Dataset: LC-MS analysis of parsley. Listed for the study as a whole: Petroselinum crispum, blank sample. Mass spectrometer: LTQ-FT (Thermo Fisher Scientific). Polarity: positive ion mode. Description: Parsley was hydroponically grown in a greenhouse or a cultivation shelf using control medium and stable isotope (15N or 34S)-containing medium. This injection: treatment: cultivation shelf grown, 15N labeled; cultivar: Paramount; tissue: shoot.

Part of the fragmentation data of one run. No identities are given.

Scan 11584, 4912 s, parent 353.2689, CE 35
261.2692 ... 999; 335.3002 ... 403; 243.2196 ... 335; 279.2769 ... 107; 163.1043 ... 56; 149.0561 ... 52; 336.3043 ... 47; 317.1750 ... 45; 134.9772 ... 44; 173.0719 ... 40

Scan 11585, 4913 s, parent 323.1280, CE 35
291.1201 ... 999; 160.9984 ... 787; 199.0990 ... 133; 295.2292 ... 88; 259.1628 ... 86; 136.9531 ... 78; 305.3475 ... 66; 263.1309 ... 45

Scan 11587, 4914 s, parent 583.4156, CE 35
491.4247 ... 999; 565.4314 ... 169; 221.0756 ... 134; 425.3838 ... 110; 399.4156 ... 53; 377.3939 ... 51; 477.3936 ... 50; 385.3559 ... 47

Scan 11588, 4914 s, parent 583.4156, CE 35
491.4536 ... 999; 565.4731 ... 225; 221.0883 ... 162; 425.3793 ... 116; 492.4053 ... 93; 377.2753 ... 91; 566.4763 ... 78; 477.4598 ... 63; 385.4264 ... 49; 399.3221 ... 46

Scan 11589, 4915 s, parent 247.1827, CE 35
122.9665 ... 999; 104.8932 ... 699; 148.9704 ... 197; 232.1122 ... 48

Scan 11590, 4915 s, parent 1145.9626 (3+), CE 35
1062.2332 ... 999; 1222.0950 ... 957; 1473.2838 ... 939; 1296.0750 ... 877; 1005.1616 ... 836; 1193.5115 ... 505; 969.2902 ... 418; 1474.1244 ... 286; 1005.8223 ... 278; 1455.7311 ... 237

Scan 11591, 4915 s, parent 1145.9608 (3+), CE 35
1295.9911 ... 999; 1222.1580 ... 734; 1377.6017 ... 717; 1005.3911 ... 690; 1061.9321 ... 686; 1472.9103 ... 640; 1296.9478 ... 610; 1127.8696 ... 540; 1048.6333 ... 372; 827.3893 ... 346

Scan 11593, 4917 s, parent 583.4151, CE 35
491.4370 ... 999; 565.4453 ... 245; 221.1432 ... 163; 492.5263 ... 135; 425.4089 ... 111; 566.4555 ... 94; 377.2541 ... 66; 477.4597 ... 53; 547.4512 ... 47; 385.4039 ... 46

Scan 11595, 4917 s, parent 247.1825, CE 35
122.9767 ... 999; 104.9056 ... 679; 148.9299 ... 203

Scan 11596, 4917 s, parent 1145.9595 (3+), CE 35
1061.9695 ... 999; 1296.1825 ... 902; 1221.9751 ... 759; 1473.3928 ... 697; 1193.2251 ... 662; 1422.3524 ... 636; 1378.1890 ... 503; 1005.2374 ... 476; 875.9951 ... 390; 1474.0710 ... 374

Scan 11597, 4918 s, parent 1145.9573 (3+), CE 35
1473.4498 ... 999; 1296.0760 ... 680; 1455.8700 ... 555; 969.1962 ... 499; 1061.6902 ... 398; 1222.4122 ... 378; 1004.9246 ... 376; 1530.4093 ... 306; 1312.8618 ... 284; 827.0804 ... 278

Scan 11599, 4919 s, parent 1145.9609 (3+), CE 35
1472.9432 ... 999; 1005.0562 ... 861; 1061.6969 ... 858; 1378.0688 ... 655; 969.0892 ... 497; 1295.8870 ... 490; 1221.8231 ... 472; 1192.9230 ... 410; 1455.1224 ... 408; 473.1820 ... 351

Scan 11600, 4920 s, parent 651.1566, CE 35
271.1237 ... 999; 519.1436 ... 605; 565.0622 ... 53; 433.1453 ... 45

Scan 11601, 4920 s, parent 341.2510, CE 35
323.2920 ... 999; 135.1026 ... 54; 247.2876 ... 43

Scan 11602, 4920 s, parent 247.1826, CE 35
122.9423 ... 999; 104.9167 ... 725; 148.9189 ... 210; 232.0478 ... 42

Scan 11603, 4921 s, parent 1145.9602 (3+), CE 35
1473.4427 ... 999; 1005.4358 ... 801; 1297.2126 ... 754; 1296.5482 ... 700; 1062.7731 ... 690; 1222.8234 ... 657; 969.5159 ... 651; 1455.9076 ... 451; 827.2823 ... 426; 1193.4381 ... 402

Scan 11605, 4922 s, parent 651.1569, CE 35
271.1699 ... 999; 519.1308 ... 736; 565.1008 ... 70; 433.2370 ... 62

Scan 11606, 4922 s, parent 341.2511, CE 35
323.2949 ... 999; 247.2883 ... 61

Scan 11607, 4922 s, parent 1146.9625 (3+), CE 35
1473.6763 ... 999; 1062.5334 ... 988; 1005.4463 ... 766; 1296.4308 ... 738; 1222.8545 ... 665; 969.4974 ... 583; 1297.1943 ... 560; 1378.7224 ... 495; 1422.6693 ... 422; 1193.9324 ... 415

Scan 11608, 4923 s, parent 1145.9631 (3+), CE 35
1472.7003 ... 999; 1061.5474 ... 931; 1473.3732 ... 702; 1221.9100 ... 596; 1455.1019 ... 553; 1192.8304 ... 526; 1313.4949 ... 492; 1004.0242 ... 415; 1378.9655 ... 401; 1421.2701 ... 332

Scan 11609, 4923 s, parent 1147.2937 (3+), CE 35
1296.9478 ... 999; 1223.0463 ... 795; 1474.5021 ... 657; 1062.5367 ... 533; 1005.4160 ... 476; 1473.8418 ... 457; 1006.0808 ... 389; 827.2039 ... 356; 969.4375 ... 349; 1379.1564 ... 344

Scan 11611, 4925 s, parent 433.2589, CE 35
251.1705 ... 999; 269.1658 ... 327; 233.2192 ... 288; 415.3196 ... 259; 215.1880 ... 188; 271.0959 ... 174; 146.9701 ... 90; 397.3239 ... 58

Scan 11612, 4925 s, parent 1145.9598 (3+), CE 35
1473.5759 ... 999; 1296.5088 ... 803; 1005.3384 ... 452; 1062.8647 ... 379; 1193.5885 ... 366; 1378.7444 ... 326; 1062.1553 ... 316; 1222.5972 ... 313; 827.2644 ... 302; 1422.4443 ... 212

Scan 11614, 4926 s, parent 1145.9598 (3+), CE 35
1295.7460 ... 999; 875.4659 ... 731; 1062.1100 ... 722; 1048.2052 ... 648; 826.4788 ... 523; 1473.4735 ... 512; 1221.3599 ... 503; 1422.1576 ... 425; 1427.1001 ... 384; 1530.0602 ... 383

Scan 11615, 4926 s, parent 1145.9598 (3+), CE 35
1296.9954 ... 999; 1474.0870 ... 921; 1062.9745 ... 477; 969.8197 ... 403; 1223.2766 ... 342; 1193.8386 ... 292; 1455.8297 ... 227; 993.3093 ... 202; 1005.3987 ... 197; 1423.2036 ... 192

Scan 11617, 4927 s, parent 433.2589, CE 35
251.1402 ... 999; 269.1550 ... 286; 215.1860 ... 229; 415.3147 ... 210; 233.1931 ... 202; 271.1516 ... 150; 147.0624 ... 52

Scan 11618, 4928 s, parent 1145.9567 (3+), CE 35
1472.3927 ... 999; 1295.8867 ... 914; 1377.7661 ... 910; 1004.5706 ... 706; 1061.7247 ... 680; 1311.7112 ... 382; 1426.4523 ... 370; 1221.5099 ... 365; 825.9221 ... 345; 1297.1276 ... 324

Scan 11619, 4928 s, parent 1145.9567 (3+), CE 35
1473.9276 ... 999; 1062.5352 ... 920; 1297.4182 ... 820; 1005.4592 ... 754; 1456.2296 ... 750; 1296.7295 ... 564; 1423.0065 ... 560; 1223.3124 ... 522; 1222.5825 ... 513; 1134.6018 ... 500

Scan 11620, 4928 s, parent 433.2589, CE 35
251.1243 ... 999; 252.1634 ... 639; 269.0193 ... 310; 416.2711 ... 284; 233.1766 ... 212; 215.1788 ... 176; 216.2271 ... 157; 270.1207 ... 146; 415.2425 ... 146; 234.2479 ... 141

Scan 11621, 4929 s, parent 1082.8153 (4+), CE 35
1304.6067 ... 999; 1247.7419 ... 878; 916.8519 ... 828; 1247.0393 ... 722; 917.7599 ... 554; 1271.4622 ... 371; 415.3538 ... 323; 1270.8513 ... 192; 1306.0164 ... 178; 1334.2368 ... 167

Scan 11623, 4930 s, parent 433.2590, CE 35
251.2414 ... 999; 269.1511 ... 304; 233.2073 ... 259; 215.1656 ... 243; 415.2933 ... 215; 146.9803 ... 81; 271.1676 ... 51

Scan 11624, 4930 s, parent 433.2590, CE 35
251.1482 ... 999; 252.2273 ... 432; 269.0482 ... 427; 416.2894 ... 296; 233.2651 ... 272; 415.2586 ... 230; 215.2303 ... 178; 270.1473 ... 162; 234.2631 ... 160; 147.0268 ... 72

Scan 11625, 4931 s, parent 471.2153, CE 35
307.2966 ... 999; 430.2409 ... 895; 217.9548 ... 649; 452.8148 ... 329; 453.4213 ... 272; 447.6781 ... 237; 380.1511 ... 194; 227.1002 ... 94; 224.1349 ... 91; 213.2603 ... 83

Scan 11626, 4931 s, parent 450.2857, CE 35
427.5105 ... 999; 433.4276 ... 982; 162.0416 ... 738; 230.1039 ... 521; 401.4374 ... 461; 352.3512 ... 401; 220.1344 ... 370; 403.7272 ... 348; 219.1645 ... 340; 288.2253 ... 310

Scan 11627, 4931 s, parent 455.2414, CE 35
291.2838 ... 999

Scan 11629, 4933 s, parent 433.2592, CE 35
251.1622 ... 999; 252.1859 ... 404; 269.1569 ... 310; 233.2336 ... 209; 415.0750 ... 174; 215.2110 ... 148; 234.2638 ... 134; 270.1353 ... 129; 216.2141 ... 128; 416.2619 ... 88

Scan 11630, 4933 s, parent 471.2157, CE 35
307.1946 ... 999; 430.1406 ... 397; 217.9443 ... 196; 453.4953 ... 137; 447.5230 ... 70; 452.4935 ... 68; 209.1317 ... 45; 461.8960 ... 42

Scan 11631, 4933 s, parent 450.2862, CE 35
431.9441 ... 999; 422.1968 ... 523; 409.7459 ... 429; 166.0663 ... 313; 414.4579 ... 312; 433.3849 ... 311; 188.0750 ... 310; 426.9457 ... 265; 421.4831 ... 265; 407.4316 ... 242

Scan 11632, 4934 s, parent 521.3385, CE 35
503.3963 ... 999; 185.0877 ... 408

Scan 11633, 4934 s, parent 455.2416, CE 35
291.1944 ... 999

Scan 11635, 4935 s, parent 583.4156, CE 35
491.4001 ... 999; 565.5550 ... 180; 221.1037 ... 160; 425.4390 ... 102; 399.3727 ... 50; 477.4547 ... 44; 364.3419 ... 41

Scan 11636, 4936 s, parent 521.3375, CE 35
503.4995 ... 999; 184.9725 ... 377

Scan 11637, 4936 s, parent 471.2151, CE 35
307.2474 ... 999; 430.0970 ... 234; 412.2900 ... 57; 429.2628 ... 47

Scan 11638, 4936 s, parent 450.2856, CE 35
432.5110 ... 999; 427.4293 ... 164; 375.7750 ... 123; 428.1088 ... 123; 425.3691 ... 112; 422.0357 ... 90

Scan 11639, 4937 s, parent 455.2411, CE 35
291.1660 ... 999

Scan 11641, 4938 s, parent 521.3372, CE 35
503.4279 ... 999; 184.9945 ... 345

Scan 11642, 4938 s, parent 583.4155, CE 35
491.5065 ... 999; 565.6224 ... 138; 221.1366 ... 133; 425.4644 ... 108; 399.4203 ... 52; 477.5236 ... 52; 565.0064 ... 50; 377.3904 ... 45; 515.4868 ... 42

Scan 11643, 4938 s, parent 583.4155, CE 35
491.3979 ... 999; 565.5259 ... 277; 492.4953 ... 230; 221.0992 ... 170; 425.3749 ... 130; 566.4680 ... 105; 477.4865 ... 75; 377.4376 ... 70; 385.3355 ... 51; 515.4606 ... 43

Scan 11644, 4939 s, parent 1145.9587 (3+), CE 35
1473.1195 ... 999; 1296.1088 ... 953; 1062.5177 ... 926; 1378.4362 ... 861; 1005.0726 ... 835; 1222.4691 ... 832; 1473.8124 ... 591; 1296.8951 ... 563; 969.1730 ... 512; 1193.2778 ... 440

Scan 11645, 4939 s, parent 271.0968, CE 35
202.9794 ... 999

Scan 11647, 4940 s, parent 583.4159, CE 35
491.4404 ... 999; 565.5296 ... 207; 221.0764 ... 142; 425.4798 ... 117; 399.4235 ... 54; 477.4187 ... 51; 515.4114 ... 47; 377.4299 ... 42; 385.3545 ... 42

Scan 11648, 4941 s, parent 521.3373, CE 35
503.4272 ... 999; 504.4207 ... 624; 185.0045 ... 474; 186.1294 ... 44

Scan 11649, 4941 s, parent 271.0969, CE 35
202.9743 ... 999

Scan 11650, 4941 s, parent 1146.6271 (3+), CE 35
1473.2928 ... 999; 1222.1914 ... 811; 1296.0476 ... 789; 1378.0646 ... 580; 1005.1356 ... 454; 1062.1765 ... 438; 1296.8275 ... 300; 1422.3827 ... 262; 1530.3473 ... 222; 969.3375 ... 203

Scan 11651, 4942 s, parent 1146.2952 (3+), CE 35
1472.5690 ... 999; 1296.2781 ... 791; 1004.7684 ... 748; 1473.3632 ... 627; 1061.9062 ... 626; 1192.9222 ... 471; 1422.1239 ... 436; 1377.9969 ... 432; 1295.6351 ... 390; 1454.9053 ... 386

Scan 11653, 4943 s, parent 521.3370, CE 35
503.4421 ... 999; 184.9970 ... 403; 504.4200 ... 270

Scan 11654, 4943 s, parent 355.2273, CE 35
257.2070 ... 999; 149.0111 ... 817; 337.2242 ... 738; 313.2542 ... 257; 331.0408 ... 193; 326.3983 ... 129; 191.1646 ... 126; 299.2511 ... 121; 205.1415 ... 100; 255.3136 ... 87

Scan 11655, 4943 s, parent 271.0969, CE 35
202.9825 ... 999

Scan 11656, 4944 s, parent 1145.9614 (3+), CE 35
1296.2568 ... 999; 1473.2955 ... 852; 1222.1440 ... 782; 1005.1431 ... 609; 1427.4999 ... 391; 1422.6422 ... 370; 1193.1234 ... 366; 1222.7808 ... 344; 1378.2643 ... 341; 1062.1494 ... 340

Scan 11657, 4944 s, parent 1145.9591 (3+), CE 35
1378.1154 ... 999; 1421.6482 ... 977; 1221.9016 ... 862; 1004.9985 ... 760; 1473.8517 ... 753; 1296.9537 ... 740; 1062.5270 ... 688; 1295.5612 ... 633; 1296.2134 ... 625; 1472.8009 ... 604
